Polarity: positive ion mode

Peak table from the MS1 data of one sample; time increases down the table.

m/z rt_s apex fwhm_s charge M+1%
843.231 405 6.5e1 5 1 56
838.275 405 3.8e1 4 - -
130.967 406 5.6e1 33 - -
821.245 406 3.3e1 6 - -
111.984 407 2.2e1 6 - -
113.964 414 6.2e1 101 - -
599.174 415 4.4e1 2 - -
843.225 415 2.2e1 4 - -
111.985 415 2.4e1 3 - -
128.952 417 5.6e1 109 - -
415.152 417 4.5e1 4 - -
186.957 418 3.6e1 14 - -
285.172 418 2.6e1 3 - -
791.221 419 2.5e1 3 - -
291.192 420 3.4e1 3 - -
557.164 421 9.6e1 3 1 39
498.152 422 5.1e1 4 - -
877.249 422 3.8e1 2 1 45
509.144 422 2.1e1 6 - -
330.071 424 6.7e1 4 - -
429.998 425 6.0e1 4 - -
426.025 425 4.8e1 4 - -
1044.134 425 3.2e1 3 - -
601.310 425 3.1e1 3 - -
910.156 427 2.5e1 4 - -
695.402 429 8.8e1 3 - -
718.372 429 3.4e1 3 - -
594.283 430 7.5e1 3 - -
1092.521 430 7.5e1 3 - -
692.361 430 6.8e1 3 1 51
133.101 430 6.3e1 4 - -
374.293 430 6.2e1 4 - -
135.116 430 6.0e1 4 - -
360.274 430 5.7e1 6 - -
167.142 430 4.8e1 2 - -
1094.507 430 4.2e1 2 - -
267.066 430 4.1e1 5 - -
732.350 430 3.5e1 4 1 57
247.205 430 2.7e1 2 - -
213.149 430 9.9e1 4 - -
177.129 430 9.8e1 4 - -
266.062 430 9.8e1 5 - -
346.259 430 8.9e1 3 - -
1091.515 430 6.4e1 3 - -
265.219 430 4.3e1 3 - -
701.415 430 3.1e1 3 - -
223.134 430 2.4e1 3 - -
387.147 431 4.6e1 3 - -
297.218 433 2.7e1 3 - -
141.963 435 3.5e1 5 - -
112.016 436 3.0e1 23 - -
659.135 437 5.8e1 5 - -
550.141 438 2.8e1 3 - -
111.018 439 7.9e1 24 - -
113.965 443 6.0e1 24 - -
128.953 443 5.0e1 17 - -
226.181 443 2.3e1 3 - -
432.110 444 2.4e1 3 - -
473.131 445 4.0e1 3 - -
141.962 447 3.8e1 8 - -
599.179 448 4.2e1 2 - -
186.962 449 3.5e1 4 - -
111.984 450 2.4e1 20 - -
251.126 451 9.0e1 3 - -
555.152 451 3.1e1 3 - -
238.066 452 8.2e1 3 - -
283.064 452 7.4e1 3 - -
211.136 452 6.6e1 3 - -
285.064 452 6.0e1 3 - -
123.117 452 4.7e1 3 - -
193.125 452 3.0e1 3 - -
211.132 452 6.2e1 4 - -
525.142 454 3.5e1 4 - -
366.148 455 9.6e1 6 - -
1044.633 455 9.1e1 3 1 100
599.178 455 6.0e1 2 - -
696.386 455 5.8e1 3 - -
313.242 455 5.8e1 3 - -
1215.483 455 5.6e1 3 - -
736.377 455 4.1e1 3 - -
125.096 455 3.4e1 4 - -
133.101 456 9.4e1 3 - -
1097.550 456 8.8e1 3 - -
369.202 456 8.6e1 3 - -
135.116 456 8.2e1 3 - -
885.242 456 7.7e1 2 1 49
589.443 456 6.6e1 3 - -
151.112 456 6.2e1 3 - -
179.143 456 6.1e1 4 - -
167.143 456 5.7e1 3 - -
376.307 456 5.6e1 5 - -
1100.566 456 5.5e1 3 - -
171.105 456 4.9e1 3 - -
389.162 456 4.7e1 4 - -
1047.642 456 4.4e1 3 1 54
161.131 456 4.0e1 3 - -
722.413 456 3.8e1 3 - -
426.174 456 3.6e1 3 - -
111.078 456 2.2e1 3 - -
259.206 456 7.3e1 3 1 26
